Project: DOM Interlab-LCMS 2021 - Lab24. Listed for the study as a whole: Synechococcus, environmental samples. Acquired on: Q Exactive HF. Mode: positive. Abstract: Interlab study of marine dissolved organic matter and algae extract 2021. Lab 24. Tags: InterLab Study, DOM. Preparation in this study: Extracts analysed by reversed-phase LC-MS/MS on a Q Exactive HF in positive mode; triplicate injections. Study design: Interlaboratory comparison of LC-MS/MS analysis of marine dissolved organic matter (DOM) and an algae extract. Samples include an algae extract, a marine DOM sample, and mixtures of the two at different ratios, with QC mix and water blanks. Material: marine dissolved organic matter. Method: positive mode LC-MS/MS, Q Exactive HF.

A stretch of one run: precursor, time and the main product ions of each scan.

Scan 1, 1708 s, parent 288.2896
strong (>30%): 288.2899
medium (5-30%): 190.0257 102.9672 189.9649 258.0351 210.2592
weak (<5%): 51.9366 56.8929

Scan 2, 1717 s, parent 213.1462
strong (>30%): 213.1463
weak (<5%): 136.0051 54.0060 90.0547

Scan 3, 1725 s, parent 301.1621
strong (>30%): 301.1618
medium (5-30%): 216.1672 216.1798 255.1579 89.1168 132.8811 109.9315 286.0462 97.9599 50.9084 124.1054 121.9249 149.8578

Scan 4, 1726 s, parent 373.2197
strong (>30%): 373.2198
medium (5-30%): 217.9453
weak (<5%): 304.1757 242.8634 369.7151 210.0828

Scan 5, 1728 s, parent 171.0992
strong (>30%): 171.0993
medium (5-30%): 153.0914 69.0700 111.0807 111.0443 83.0856 125.0962
weak (<5%): 122.0441 104.9884 87.9674 56.9309

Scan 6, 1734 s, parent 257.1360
strong (>30%): 257.1363
medium (5-30%): 68.0598 159.9947 243.1604
weak (<5%): 110.9018 84.0889

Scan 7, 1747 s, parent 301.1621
strong (>30%): 301.1625
medium (5-30%): 255.1571 209.2099 209.1439 166.0699 219.7779 178.1644 61.8933 69.9361 66.0132
weak (<5%): 89.9595

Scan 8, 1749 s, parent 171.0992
strong (>30%): 171.0993
medium (5-30%): 111.0804 69.0700 125.0962 83.0856 153.0909 89.0711
weak (<5%): 52.0782

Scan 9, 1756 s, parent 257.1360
strong (>30%): 257.1363
medium (5-30%): 203.1640
weak (<5%): 211.9798 235.9706 91.9471 140.9104 239.9769 72.0585 53.9806

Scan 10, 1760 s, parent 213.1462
strong (>30%): 213.1463
medium (5-30%): 195.1380
weak (<5%): 66.0821 209.7544

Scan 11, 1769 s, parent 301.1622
strong (>30%): 301.1625
medium (5-30%): 255.1560 273.8678 110.0626

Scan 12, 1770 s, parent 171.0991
strong (>30%): 171.0994
medium (5-30%): 83.0856 69.0700 89.0711 111.0807 97.0648 107.0857 125.0964 154.0863 153.0913

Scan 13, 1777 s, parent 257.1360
strong (>30%): 257.1364
medium (5-30%): 254.2825 247.0408 71.9017
weak (<5%): 65.0871 77.0212 59.9026

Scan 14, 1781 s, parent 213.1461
strong (>30%): 213.1463
medium (5-30%): 153.0912
weak (<5%): 134.9025 180.2220 153.0609 147.8405

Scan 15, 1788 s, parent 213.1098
strong (>30%): 213.1099
medium (5-30%): 153.0913 107.0863
weak (<5%): 59.9086

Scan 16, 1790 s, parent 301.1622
strong (>30%): 301.1622
medium (5-30%): 255.1573 286.0466 128.9677 191.9471 266.7720 223.1965

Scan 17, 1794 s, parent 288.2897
strong (>30%): 288.2897
medium (5-30%): 239.1655 168.1126 258.0688 247.7827

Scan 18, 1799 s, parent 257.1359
strong (>30%): 257.1360
weak (<5%): 192.0498 184.0881 139.1535 53.8952

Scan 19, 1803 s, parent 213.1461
strong (>30%): 213.1462
weak (<5%): 61.9966 98.0264 197.2129 202.1133 90.9546

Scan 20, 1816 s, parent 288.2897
strong (>30%): 288.2900
medium (5-30%): 288.1964 288.1487 288.1222

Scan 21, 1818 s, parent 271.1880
strong (>30%): 271.1882
weak (<5%): 103.0755 57.0702 71.0856 117.0911 83.0854 250.9119 85.1012 175.0232

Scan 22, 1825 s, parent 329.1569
strong (>30%): 98.9844 229.1046 216.8640 329.1569 304.1658
medium (5-30%): 283.1710 216.9299 210.2363 168.1312 202.0528 101.1061 217.7912 63.0242 72.9117

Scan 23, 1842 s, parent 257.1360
strong (>30%): 257.1362
weak (<5%): 81.0068 221.9688 136.8727 186.8804

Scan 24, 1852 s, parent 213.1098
strong (>30%): 213.1102
medium (5-30%): 153.0905 92.0238 109.9121
weak (<5%): 54.0042

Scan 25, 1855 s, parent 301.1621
strong (>30%): 301.1625
medium (5-30%): 137.9781 162.8001 139.0506
weak (<5%): 60.8964

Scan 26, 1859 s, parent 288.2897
strong (>30%): 288.2898
medium (5-30%): 205.1167 62.0369 95.8855
weak (<5%): 50.9443

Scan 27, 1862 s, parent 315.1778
strong (>30%): 315.1779
weak (<5%): 304.1768 117.9748 172.8112 216.0536 80.9819 271.9949 96.1169

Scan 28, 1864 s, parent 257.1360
strong (>30%): 257.1363
weak (<5%): 225.1457 248.1486 114.9587 122.8373 70.9891 81.0457 88.8733

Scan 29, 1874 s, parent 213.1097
strong (>30%): 213.1101
medium (5-30%): 182.0042 132.8539 58.9995 60.0822

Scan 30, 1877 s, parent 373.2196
strong (>30%): 373.2198
medium (5-30%): 304.1758
weak (<5%): 248.1304 161.1272 127.1051 274.9108 101.0073 53.9726 358.7893 269.9956 55.9308

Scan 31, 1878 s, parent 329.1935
strong (>30%): 329.1937
medium (5-30%): 229.1047 98.9841 304.1687 187.0684 61.0532 88.1218

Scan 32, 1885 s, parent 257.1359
strong (>30%): 257.1361
weak (<5%): 171.8247 73.9139 84.1058 114.1382

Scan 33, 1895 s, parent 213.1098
strong (>30%): 213.1102
medium (5-30%): 202.7676 204.7580 131.1694 65.0868

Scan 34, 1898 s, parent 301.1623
strong (>30%): 301.1621
medium (5-30%): 219.9833 229.8046

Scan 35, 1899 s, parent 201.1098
strong (>30%): 201.1105
medium (5-30%): 123.1170
weak (<5%): 105.0630 65.0167 55.9876

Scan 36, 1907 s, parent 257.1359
strong (>30%): 257.1363
weak (<5%): 207.1375 90.9053

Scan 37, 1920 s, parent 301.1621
strong (>30%): 301.1620
medium (5-30%): 286.0464 156.9198 107.8963 248.8728 150.0744 174.0257 184.8499
weak (<5%): 176.8217

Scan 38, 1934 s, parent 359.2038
strong (>30%): 359.2042
medium (5-30%): 220.2791 313.1979 119.9106 62.9548

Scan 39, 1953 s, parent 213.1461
strong (>30%): 213.1463
medium (5-30%): 109.9903
weak (<5%): 149.8651 90.1198 92.1094 121.1015 183.1114 182.9971 107.0855

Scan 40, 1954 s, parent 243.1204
strong (>30%): 243.1207
medium (5-30%): 119.0147 208.1091 63.9940 54.9537
